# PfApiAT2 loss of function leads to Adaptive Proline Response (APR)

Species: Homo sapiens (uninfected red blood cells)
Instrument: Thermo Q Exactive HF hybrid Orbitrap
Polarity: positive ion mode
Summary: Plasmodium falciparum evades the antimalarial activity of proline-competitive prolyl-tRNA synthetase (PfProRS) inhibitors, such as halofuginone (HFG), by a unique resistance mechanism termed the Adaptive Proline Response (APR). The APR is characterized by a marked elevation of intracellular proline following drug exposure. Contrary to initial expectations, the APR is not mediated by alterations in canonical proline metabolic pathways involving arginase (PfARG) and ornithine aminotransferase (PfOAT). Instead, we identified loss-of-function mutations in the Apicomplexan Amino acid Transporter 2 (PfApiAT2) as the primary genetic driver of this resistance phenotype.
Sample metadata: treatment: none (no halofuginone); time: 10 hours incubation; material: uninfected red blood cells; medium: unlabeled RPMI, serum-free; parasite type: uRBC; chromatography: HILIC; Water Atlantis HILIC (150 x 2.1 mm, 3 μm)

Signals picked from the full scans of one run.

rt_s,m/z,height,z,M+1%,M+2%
460,332.810,2.6e5,-,-,-
460,258.899,1.9e6,1,4,14
460,198.876,5.6e5,-,-,-
460,348.826,4.0e5,-,-,-
460,123.928,4.5e5,-,-,-
460,260.185,3.0e5,1,15,-
461,280.839,8.3e5,-,-,-
461,176.894,8.1e5,-,-,-
461,426.821,5.2e5,-,-,-
461,342.860,3.4e5,-,-,-
461,366.798,2.1e5,-,-,-
461,364.800,6.8e5,-,-,-
461,510.783,5.2e5,-,-,-
461,448.761,3.4e5,-,-,-
461,532.723,2.4e5,-,-,-
461,594.744,2.2e5,-,-,-
461,192.910,4.7e5,-,-,-
461,214.850,2.0e6,-,-,-
463,418.730,3.5e5,-,-,-
463,462.765,6.8e5,-,-,-
463,444.793,6.7e5,-,-,-
463,464.735,6.3e5,-,-,-
463,382.772,5.1e5,-,-,-
463,632.657,3.6e5,-,-,-
463,630.688,2.9e5,-,-,-
463,716.618,2.6e5,-,-,-
463,798.611,2.5e5,-,-,-
463,626.691,1.9e6,1,8,57
463,380.774,1.5e6,-,-,-
463,296.813,1.4e6,-,-,-
463,710.653,1.4e6,1,11,63
463,794.614,9.9e5,1,11,80
463,210.882,8.9e5,-,-,-
463,610.718,6.9e5,-,-,-
463,694.678,6.2e5,-,-,-
463,778.640,4.4e5,-,-,-
463,612.716,4.1e5,-,-,-
463,466.734,3.0e5,-,-,-
463,780.638,2.9e5,-,-,-
463,714.649,2.6e5,-,-,-
463,550.696,2.2e5,-,-,-
463,358.834,1.4e6,-,-,-
463,546.727,9.5e5,1,9,13
463,126.921,7.3e5,-,-,-
463,201.089,6.2e5,-,-,-
463,378.804,2.2e5,-,-,-
464,294.843,1.6e6,-,-,-
464,548.697,4.8e5,-,-,-
464,696.677,3.2e5,-,-,-
464,105.110,6.4e5,-,-,-
464,125.926,2.1e5,-,-,-
464,345.889,3.8e5,-,-,-
465,442.795,1.8e6,-,-,-
465,276.871,1.8e6,1,4,-
465,528.755,9.2e5,-,-,-
465,148.060,8.2e5,-,-,-
465,223.972,7.0e5,-,-,-
465,261.928,6.2e5,-,-,-
465,298.811,4.8e5,-,-,-
465,360.832,4.5e5,-,-,-
465,130.050,3.1e5,-,-,-
465,730.248,2.2e5,-,-,-
465,634.656,2.2e5,-,-,-
465,526.757,1.9e6,-,-,-
465,646.287,9.3e5,1,33,20
465,206.897,2.7e5,-,-,-
465,122.931,2.1e5,-,-,-
466,546.353,2.7e5,-,-,-
466,279.938,2.2e5,-,-,-
466,195.977,2.0e6,1,7,15
466,363.899,2.8e5,-,-,-
467,102.055,3.4e5,-,-,-
467,120.066,1.2e6,-,-,-
467,74.060,3.5e5,-,-,-
468,180.003,3.1e5,-,-,-
468,214.100,2.8e5,-,-,-
468,560.311,2.0e6,1,27,-
468,522.355,1.4e6,1,30,-
468,144.982,7.5e5,-,-,-
468,112.896,4.5e5,-,-,-
469,181.962,1.9e6,1,4,13
469,196.878,1.5e6,-,-,-
469,102.128,1.5e6,-,-,-
469,258.899,9.2e5,-,-,-
469,548.311,5.1e5,1,35,7
469,510.355,3.4e5,-,-,-
469,186.213,3.0e5,-,-,-
469,198.876,3.0e5,-,-,-
469,106.050,9.8e5,1,4,-
470,301.094,1.2e6,1,15,-
470,118.065,6.9e5,-,-,-
470,165.988,5.1e5,-,-,-
470,102.128,1.9e6,-,-,-
470,188.068,3.3e5,-,-,-
471,144.982,1.1e6,-,-,-
471,150.112,8.0e5,1,8,-
471,263.139,4.0e5,-,-,-
471,520.340,7.0e5,-,-,-
471,212.842,6.3e5,-,-,-
471,558.295,5.9e5,1,27,-
471,164.128,4.8e5,1,11,-
472,618.256,1.0e6,1,27,19
472,602.283,7.3e5,1,27,-
472,196.868,5.1e5,-,-,-
472,174.886,3.7e5,-,-,-
472,521.343,3.0e5,-,-,-
472,146.980,5.3e5,-,-,-
472,72.081,2.2e5,-,-,-
472,518.322,2.1e6,1,27,-
472,214.085,6.9e5,-,-,-
473,158.922,6.0e5,-,-,-
473,90.091,2.2e5,-,-,-
473,242.925,3.0e5,-,-,-
473,287.038,3.1e5,-,-,-
474,90.055,7.3e5,-,-,-
474,222.046,1.9e6,1,9,7
474,84.911,4.3e5,-,-,-
474,199.101,8.5e5,-,-,-
474,207.023,4.0e5,1,16,-
474,146.117,2.3e5,-,-,-
475,102.128,2.1e6,-,-,-
475,124.087,6.6e5,-,-,-
475,86.909,3.6e5,-,-,-
475,72.081,2.2e5,-,-,-
475,120.102,4.1e5,-,-,-
475,214.079,3.3e5,-,-,-
475,214.098,2.2e5,-,-,-
476,186.233,2.5e5,-,-,-
476,86.909,9.1e5,-,-,-
476,317.915,2.7e5,-,-,-
477,149.993,1.9e6,1,4,7
477,180.904,6.2e5,-,-,-
477,118.087,5.0e5,-,-,-
477,186.213,4.0e5,-,-,-
477,344.983,3.8e5,-,-,-
477,329.009,3.3e5,-,-,-
477,301.941,3.2e5,-,-,-
477,180.894,2.5e5,-,-,-
477,276.996,2.3e5,-,-,-
477,134.019,9.6e5,1,4,-
477,86.909,8.8e5,-,-,-
477,116.107,7.7e5,-,-,-
477,102.128,2.0e6,-,-,-
478,86.909,1.0e6,-,-,-
478,146.165,1.0e6,-,-,-
478,116.107,9.1e5,-,-,-
478,142.948,5.7e5,-,-,-
478,112.896,4.4e5,-,-,-
478,90.977,4.0e5,-,-,-
478,164.930,2.7e5,-,-,-
478,72.081,2.3e5,-,-,-
478,482.360,5.9e5,-,-,-
478,236.071,2.6e5,1,13,-
479,182.985,2.5e5,-,-,-
479,132.065,1.4e6,-,-,-
479,124.087,6.5e5,-,-,-
479,352.054,4.6e5,-,-,-
479,390.010,3.7e5,1,15,-
479,244.154,3.1e5,1,20,-
480,102.128,2.0e6,-,-,-
480,118.065,8.3e5,-,-,-
480,520.316,7.8e5,1,29,9
480,368.028,7.4e5,1,15,13
480,179.048,4.6e5,-,-,-
480,118.061,3.9e5,-,-,-
480,384.002,3.4e5,-,-,-
480,405.984,3.1e5,1,11,-
480,186.214,3.8e5,-,-,-
480,72.081,3.1e5,-,-,-
481,90.091,2.1e6,-,-,-
481,187.219,2.1e5,-,-,-
481,84.911,1.3e6,-,-,-
481,102.128,2.0e6,-,-,-
482,316.072,1.6e6,1,9,10
482,133.061,5.8e5,-,-,-
482,186.213,4.1e5,-,-,-
482,197.173,2.1e5,-,-,-
482,76.039,9.1e5,-,-,-
482,207.977,2.7e5,-,-,-
482,192.003,2.2e5,-,-,-
483,277.061,1.3e6,1,11,10
483,75.100,7.9e5,-,-,-
483,131.118,3.1e5,-,-,-
483,315.017,2.4e6,1,9,15
483,261.088,9.2e5,1,10,6
484,299.043,1.0e6,1,10,12
484,151.951,1.7e6,-,-,-
484,200.128,4.9e5,1,11,-
484,153.949,2.8e5,-,-,-
484,283.069,2.2e5,-,-,-
484,76.039,1.9e6,1,2,-
484,120.004,6.1e5,-,-,-
485,135.977,6.7e5,-,-,-
485,186.214,3.9e5,-,-,-
485,192.999,9.0e5,1,7,9
485,75.100,8.5e5,-,-,-
485,87.055,4.0e5,-,-,-
485,143.154,2.7e5,-,-,-
485,76.039,1.7e6,-,-,-
485,106.086,1.6e6,1,6,-
